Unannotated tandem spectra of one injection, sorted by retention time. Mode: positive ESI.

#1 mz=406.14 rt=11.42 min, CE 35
315.78:29
316.82:99
344.08:18
362.90:43
364.82:100
365.43:20
382.65:53
387.85:29
390.86:43
393.55:23

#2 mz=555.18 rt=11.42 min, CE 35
355.03:19
370.97:47
372.05:100
508.90:31
519.25:17
526.59:16
534.65:15
536.17:27
537.25:35
539.80:23

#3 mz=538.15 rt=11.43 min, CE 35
281.19:30
462.39:19
469.93:23
491.90:49
496.80:31
505.04:56
514.70:26
519.97:100
520.87:50
521.88:23

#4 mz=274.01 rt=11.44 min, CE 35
163.09:38
203.23:19
215.23:20
217.15:20
229.72:37
233.05:52
246.88:18
255.22:100
256.04:85
256.93:15

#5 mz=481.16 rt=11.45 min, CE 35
318.83:11
370.98:10
372.04:24
418.98:7
434.79:19
435.75:17
439.89:100
445.95:30
463.19:46
464.00:12

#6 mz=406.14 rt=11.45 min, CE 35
316.16:11
316.91:67
317.81:10
350.00:9
362.92:31
364.93:100
382.91:19
389.99:17
391.26:31
394.76:12

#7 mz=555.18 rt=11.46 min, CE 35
355.21:11
356.16:15
370.87:47
372.06:100
508.91:12
519.35:10
520.01:12
537.09:19
539.76:19
548.58:11

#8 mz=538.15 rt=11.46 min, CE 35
281.16:32
283.11:31
457.00:35
471.68:25
492.05:28
505.03:39
509.48:39
519.79:42
520.90:100
522.73:53

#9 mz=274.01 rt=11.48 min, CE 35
201.17:32
217.22:45
230.23:32
231.01:45
232.23:39
233.03:69
246.01:59
246.86:46
255.19:100
256.04:92

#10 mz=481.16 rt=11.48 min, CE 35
318.94:11
372.04:5
434.89:17
435.68:6
439.97:100
445.86:24
452.84:4
456.69:7
462.87:15
463.55:33

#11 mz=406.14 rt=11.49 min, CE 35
315.85:28
316.76:75
360.36:10
361.92:7
362.93:12
364.79:100
365.46:7
382.58:30
391.06:15
391.88:8

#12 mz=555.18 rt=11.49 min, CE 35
356.09:31
370.92:83
372.00:100
408.91:27
483.02:19
508.74:30
519.92:20
537.45:43
539.83:24
547.70:15

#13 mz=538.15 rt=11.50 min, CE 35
265.93:27
281.22:38
391.69:25
441.94:31
491.89:89
503.75:30
504.99:72
519.69:100
520.36:43
521.17:98

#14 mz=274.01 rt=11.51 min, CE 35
163.21:42
203.18:34
217.41:36
230.01:28
233.02:54
245.98:49
246.74:30
253.06:44
255.27:84
256.16:100

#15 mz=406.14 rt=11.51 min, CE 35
315.73:16
316.81:47
327.07:11
328.32:20
361.56:26
364.92:100
382.46:17
388.00:31
388.73:18
396.24:10

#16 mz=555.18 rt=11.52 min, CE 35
355.12:15
356.06:25
371.04:38
372.05:100
408.89:13
519.36:14
520.00:29
534.94:18
537.24:16
539.94:15

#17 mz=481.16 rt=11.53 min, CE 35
167.07:5
372.02:7
434.89:12
435.80:11
439.95:100
445.86:23
452.65:7
463.14:25
463.83:13
465.36:7

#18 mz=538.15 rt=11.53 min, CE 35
281.11:49
446.19:55
471.74:52
491.94:26
492.87:30
505.39:25
520.01:100
520.87:56
522.68:62
532.42:25

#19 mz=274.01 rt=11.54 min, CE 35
201.96:42
203.25:37
230.01:41
233.09:84
246.09:96
246.85:32
247.94:36
255.29:94
256.05:100
273.97:31

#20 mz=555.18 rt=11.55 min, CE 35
356.05:15
371.00:30
371.92:100
408.77:12
500.04:8
508.43:9
519.76:16
537.06:24
538.35:9
539.80:16

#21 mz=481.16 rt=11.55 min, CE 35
318.83:7
371.14:4
372.05:7
408.85:8
434.89:10
439.88:100
445.84:25
456.81:7
457.70:9
463.35:53

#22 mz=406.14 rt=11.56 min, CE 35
240.18:6
315.77:6
316.95:36
359.87:18
362.74:7
364.88:100
377.84:13
382.78:22
390.59:13
397.99:7

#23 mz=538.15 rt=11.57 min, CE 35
281.17:62
283.18:55
444.97:38
491.82:54
500.07:88
502.96:72
519.86:100
520.97:87
530.06:55
537.86:41

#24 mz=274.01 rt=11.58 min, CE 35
163.18:36
189.09:35
203.19:28
217.28:39
230.23:38
232.44:67
233.15:33
246.36:56
255.24:100
256.17:97

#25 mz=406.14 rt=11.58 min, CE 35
316.93:77
362.45:43
363.21:37
364.85:98
380.02:28
380.71:34
385.40:22
387.87:100
391.04:57
392.00:27

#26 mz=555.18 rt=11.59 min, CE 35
355.05:14
356.08:9
371.02:47
371.93:100
408.86:16
508.71:15
519.83:15
537.00:21
539.69:21
548.42:12

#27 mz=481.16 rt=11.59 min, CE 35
318.82:15
371.85:12
435.03:26
439.30:18
440.02:100
445.90:27
457.78:12
462.79:10
463.57:23
465.63:12

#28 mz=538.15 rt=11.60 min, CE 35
281.23:64
282.02:51
446.04:46
462.04:77
469.86:44
491.47:84
504.93:46
519.81:100
520.76:85
523.15:60

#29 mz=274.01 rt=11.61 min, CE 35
149.14:22
163.03:20
189.27:21
201.27:25
203.20:27
217.18:39
245.29:19
246.45:47
255.19:74
256.10:100

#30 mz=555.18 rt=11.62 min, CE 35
356.15:20
370.91:65
372.05:100
408.67:19
519.36:23
520.01:20
536.19:30
537.17:33
539.73:29
548.54:26

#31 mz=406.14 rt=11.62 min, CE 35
277.17:19
295.39:20
316.75:65
361.93:29
362.82:19
364.93:100
375.61:31
380.47:19
382.44:28
390.75:37

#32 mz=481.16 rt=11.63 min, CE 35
371.85:8
435.00:9
435.97:8
437.63:7
439.85:100
445.94:32
457.36:7
462.70:15
463.46:41
465.94:8

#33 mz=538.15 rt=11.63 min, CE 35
281.00:59
283.00:43
468.83:39
471.73:42
494.95:39
502.03:42
504.91:39
510.72:38
520.12:50
520.90:100

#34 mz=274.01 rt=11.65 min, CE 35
109.41:29
216.66:29
231.10:27
232.95:67
234.00:27
245.87:74
246.92:27
251.00:31
255.58:100
256.24:64

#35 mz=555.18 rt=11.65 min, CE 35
355.14:12
356.14:33
370.99:43
372.02:100
488.82:12
508.47:11
519.90:14
536.80:11
537.49:20
539.76:14

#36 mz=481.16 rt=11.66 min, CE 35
372.06:16
434.78:28
435.86:10
440.04:100
445.47:16
446.20:11
457.03:15
462.58:12
463.48:64
466.15:8

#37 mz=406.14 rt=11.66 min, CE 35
313.94:19
316.87:56
360.00:16
363.53:26
364.84:100
379.61:23
382.93:55
384.90:28
387.97:29
397.96:25

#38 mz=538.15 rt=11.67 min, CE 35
281.13:81
446.29:83
469.99:69
472.42:57
492.07:62
505.37:60
506.32:57
506.92:58
519.75:77
520.45:100

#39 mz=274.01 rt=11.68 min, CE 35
163.28:43
203.27:41
217.28:46
230.90:59
232.96:51
245.97:58
246.84:51
255.16:100
255.81:69
259.10:42

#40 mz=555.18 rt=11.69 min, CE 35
355.07:16
356.04:9
370.96:52
372.00:100
408.92:10
508.56:12
519.88:21
536.61:14
537.47:17
548.75:9

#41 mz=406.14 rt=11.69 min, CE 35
315.91:9
316.85:30
319.87:10
320.66:10
359.94:8
361.49:16
364.87:100
382.67:27
388.08:10
390.79:17

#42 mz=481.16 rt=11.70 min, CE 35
318.90:12
372.13:12
434.83:24
435.84:14
439.41:11
440.06:100
445.93:18
456.96:13
457.77:13
463.46:49

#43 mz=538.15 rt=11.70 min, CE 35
283.24:64
424.93:74
451.42:85
489.01:58
491.36:86
492.07:70
496.85:72
519.98:100
520.92:93
522.63:61

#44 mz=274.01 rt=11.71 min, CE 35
163.29:42
199.15:27
217.31:53
228.12:29
231.08:30
232.13:28
232.96:87
255.15:93
255.97:100
272.24:28

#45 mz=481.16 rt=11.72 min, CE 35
372.16:20
406.71:10
423.13:9
434.95:30
439.36:8
439.97:100
445.82:19
462.92:15
463.81:39
465.87:9

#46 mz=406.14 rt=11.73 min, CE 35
307.15:10
315.89:14
316.86:65
363.21:12
364.83:100
377.74:14
382.33:14
383.06:11
387.93:11
390.98:20

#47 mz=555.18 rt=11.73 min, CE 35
355.11:12
356.22:20
371.10:65
371.99:100
461.04:15
508.53:18
519.12:16
519.88:11
537.27:25
541.11:9

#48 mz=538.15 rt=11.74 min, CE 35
281.03:94
312.07:39
446.11:41
469.98:41
491.73:57
495.11:43
504.92:53
510.36:35
519.90:77
520.90:100

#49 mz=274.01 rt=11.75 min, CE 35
149.26:29
189.33:48
203.23:65
229.73:53
231.03:73
232.17:34
232.96:59
246.89:29
255.24:100
256.20:90

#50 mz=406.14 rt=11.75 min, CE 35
200.02:8
316.01:11
316.89:44
360.21:8
361.82:11
364.84:100
377.95:23
382.60:28
389.98:13
390.93:28

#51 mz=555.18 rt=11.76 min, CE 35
355.42:13
356.21:10
370.99:55
371.93:100
508.57:13
519.58:14
520.24:15
536.80:17
537.80:9
539.52:17

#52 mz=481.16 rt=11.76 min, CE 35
434.77:12
437.53:7
439.76:100
445.87:26
452.74:9
457.22:6
457.93:7
462.53:19
463.66:38
466.03:13

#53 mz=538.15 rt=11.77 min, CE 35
283.19:85
465.96:55
491.27:33
491.96:50
496.76:40
504.62:93
505.28:51
519.85:89
520.83:100
522.99:44

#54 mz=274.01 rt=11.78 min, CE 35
177.16:43
201.49:34
217.27:46
229.82:54
231.16:28
233.04:66
245.46:37
246.97:30
255.15:100
256.05:79

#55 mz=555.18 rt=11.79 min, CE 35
356.00:18
371.04:72
372.06:100
408.88:14
508.75:23
518.92:16
519.77:19
536.62:15
539.75:22
542.74:14

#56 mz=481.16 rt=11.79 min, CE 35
371.74:14
390.69:10
434.85:24
439.99:100
444.88:8
446.01:15
456.82:11
457.83:8
463.35:35
469.65:6

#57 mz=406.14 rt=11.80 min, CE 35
198.31:13
315.77:10
316.92:38
361.72:18
364.91:100
382.71:20
388.19:12
390.87:13
394.68:10
398.71:13

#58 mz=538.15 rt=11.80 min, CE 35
280.95:43
282.30:49
283.16:37
298.54:35
445.75:44
491.83:45
519.60:76
520.28:100
520.99:35
527.31:37

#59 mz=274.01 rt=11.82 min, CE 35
189.25:24
191.21:30
217.32:40
228.10:22
230.15:31
231.20:32
232.63:45
245.96:24
255.20:100
256.06:96

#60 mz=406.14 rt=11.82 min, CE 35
316.83:68
362.08:14
364.90:100
370.59:18
378.87:14
380.53:20
382.70:26
386.85:14
389.99:17
391.27:17

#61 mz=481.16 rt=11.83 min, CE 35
372.01:23
390.82:7
434.90:14
435.77:15
439.98:100
446.00:29
452.51:9
463.00:28
463.68:35
466.57:9

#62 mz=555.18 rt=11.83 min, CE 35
355.07:14
355.99:21
370.97:41
372.02:100
458.53:13
508.65:24
519.18:12
520.07:33
536.15:15
537.23:37

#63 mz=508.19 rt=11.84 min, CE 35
149.04:13
166.76:6
223.11:30
281.14:17
296.97:37
371.03:78
444.45:11
445.07:100
461.82:10
462.52:51

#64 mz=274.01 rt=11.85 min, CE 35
203.20:15
217.34:25
230.16:26
231.19:18
232.49:53
233.21:22
245.97:30
251.47:12
255.32:100
256.23:50

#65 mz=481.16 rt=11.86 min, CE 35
297.65:7
371.94:6
434.72:10
435.86:9
439.97:100
446.05:19
456.48:7
457.57:8
462.87:12
463.51:40

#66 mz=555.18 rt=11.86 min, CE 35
355.12:19
356.07:18
371.20:72
372.07:100
508.56:15
509.80:10
519.84:26
536.34:25
537.27:19
538.02:13

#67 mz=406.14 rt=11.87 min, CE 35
316.00:19
316.94:66
347.30:17
349.12:16
360.17:26
362.93:14
364.90:100
376.20:17
382.68:67
391.18:14

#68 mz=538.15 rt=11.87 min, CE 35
283.21:21
362.78:24
449.90:27
491.78:45
496.73:32
503.03:17
505.00:47
512.11:24
519.94:100
520.97:78

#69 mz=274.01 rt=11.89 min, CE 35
201.18:26
217.34:37
228.08:28
229.82:57
232.09:52
233.01:43
245.92:44
251.05:34
255.11:87
256.07:100

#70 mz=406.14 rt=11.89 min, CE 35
300.01:11
316.75:80
350.96:7
361.97:13
362.71:13
364.85:100
368.82:7
370.18:11
382.77:12
390.65:10

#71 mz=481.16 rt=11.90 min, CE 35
223.27:5
296.94:6
318.91:9
371.96:19
424.70:5
434.91:11
439.95:100
445.86:25
453.07:7
463.46:71

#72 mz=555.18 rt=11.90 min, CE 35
355.26:16
356.03:10
371.01:36
371.98:100
508.52:11
518.94:8
519.88:22
537.03:27
539.48:19
540.60:8

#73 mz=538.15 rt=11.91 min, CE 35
446.15:32
462.25:30
469.98:28
472.12:22
492.82:35
496.41:32
502.31:32
504.93:30
519.86:42
520.86:100

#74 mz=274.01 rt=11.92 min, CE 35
163.16:55
201.31:41
202.12:33
203.18:41
217.25:51
228.07:33
233.00:86
246.88:33
255.38:100
256.27:96

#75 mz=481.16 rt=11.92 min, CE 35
318.93:9
371.96:16
408.57:7
434.87:15
439.91:100
445.78:21
457.72:15
462.80:7
463.60:58
466.04:6

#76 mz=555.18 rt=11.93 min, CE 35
355.41:15
356.05:12
370.88:52
372.02:100
503.43:14
508.67:21
519.76:33
534.41:9
537.60:22
539.84:9

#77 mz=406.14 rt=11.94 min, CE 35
305.09:14
315.72:16
316.78:77
359.99:13
364.90:100
380.86:9
382.55:31
388.09:25
390.84:26
396.66:13

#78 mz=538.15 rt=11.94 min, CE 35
283.25:81
326.11:42
392.81:49
393.73:73
462.29:44
491.84:44
505.10:68
519.84:100
520.83:78
525.33:70

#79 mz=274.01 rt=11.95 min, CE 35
175.10:34
199.51:36
201.16:60
203.21:72
217.38:39
233.06:57
245.84:82
255.17:100
255.93:67
274.00:41

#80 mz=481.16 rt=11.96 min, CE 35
330.48:8
372.04:12
434.79:8
439.96:100
445.47:18
452.91:7
457.41:10
462.14:16
463.33:37
466.20:10

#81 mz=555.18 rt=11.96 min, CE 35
356.14:19
371.04:44
371.98:100
408.90:12
508.68:17
519.88:21
536.29:13
537.05:18
539.55:14
543.51:11

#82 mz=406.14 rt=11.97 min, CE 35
315.75:7
316.83:37
359.84:11
364.90:100
366.07:8
382.50:8
388.02:8
389.11:7
390.25:8
397.60:9

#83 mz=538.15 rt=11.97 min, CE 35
281.25:55
311.89:27
424.89:33
449.64:25
453.74:24
497.03:31
510.67:30
519.89:84
520.90:100
523.31:51

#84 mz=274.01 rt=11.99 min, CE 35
201.14:34
203.30:52
217.32:48
230.06:92
230.99:29
233.05:76
245.96:73
255.01:49
256.05:100
263.00:30

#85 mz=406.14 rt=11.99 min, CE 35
316.94:36
331.83:9
364.92:100
371.13:8
382.15:8
382.81:12
388.00:21
390.78:19
391.99:14
399.41:7

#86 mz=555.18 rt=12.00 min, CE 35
356.04:11
371.00:60
372.02:100
408.68:16
477.75:11
508.85:14
509.79:11
519.90:18
537.10:19
539.79:11

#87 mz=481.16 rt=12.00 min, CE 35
148.99:7
371.91:10
434.87:20
435.99:7
439.94:100
443.08:8
446.01:21
463.10:44
463.93:11
466.16:12

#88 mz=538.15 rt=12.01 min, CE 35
282.36:33
354.24:21
462.67:32
469.78:31
478.74:19
492.76:32
495.70:37
496.76:52
519.86:100
520.69:30

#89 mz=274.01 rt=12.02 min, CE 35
223.26:21
228.85:21
229.97:24
230.99:26
232.92:57
233.67:19
245.87:47
246.91:53
255.12:29
256.08:100

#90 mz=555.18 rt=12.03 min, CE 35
356.18:23
370.96:53
372.00:100
408.82:23
508.72:28
519.91:13
536.95:35
539.52:18
540.30:8
543.05:9

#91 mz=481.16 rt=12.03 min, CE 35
296.98:9
371.90:11
434.79:10
435.74:15
439.86:100
445.97:8
456.67:14
457.59:10
462.53:11
463.41:51

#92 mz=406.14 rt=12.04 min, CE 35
287.29:12
317.00:47
360.70:8
364.89:100
370.14:8
382.59:23
387.91:22
390.13:7
390.97:12
399.07:15

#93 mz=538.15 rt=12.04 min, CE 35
281.12:30
283.33:32
294.24:43
341.03:31
378.94:39
491.24:48
504.93:47
520.05:100
521.03:38
528.97:30

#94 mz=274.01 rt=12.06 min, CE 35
203.38:27
217.28:49
229.94:42
230.79:28
232.87:73
245.87:38
246.89:33
250.96:43
255.20:43
256.16:100

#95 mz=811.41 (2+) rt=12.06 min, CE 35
666.03:12
680.09:47
681.01:10
722.65:11
736.56:100
737.48:21
787.83:8
788.52:11
1164.49:16
1165.48:10

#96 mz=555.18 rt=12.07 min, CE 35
356.06:19
371.03:50
372.07:100
408.92:10
508.75:19
519.90:25
533.13:8
535.16:12
537.18:15
539.79:23

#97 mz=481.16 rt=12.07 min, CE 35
224.11:9
372.08:18
434.73:18
435.78:20
439.40:14
440.03:100
445.91:36
457.36:9
463.11:37
463.79:23

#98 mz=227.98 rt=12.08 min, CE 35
102.16:3
135.07:3
186.98:100
204.47:3
209.27:3
210.04:6

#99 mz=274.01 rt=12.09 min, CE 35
227.98:38
229.95:49
230.97:39
232.18:49
233.02:78
246.00:51
246.82:65
248.14:49
255.13:70
255.98:100

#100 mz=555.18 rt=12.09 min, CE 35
356.17:33
371.01:54
372.02:100
408.84:18
508.74:25
519.08:13
519.83:23
537.04:44
539.65:23
542.70:19

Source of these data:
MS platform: LTQ-FT (Thermo Fisher Scientific)
This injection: a blank or control run
Data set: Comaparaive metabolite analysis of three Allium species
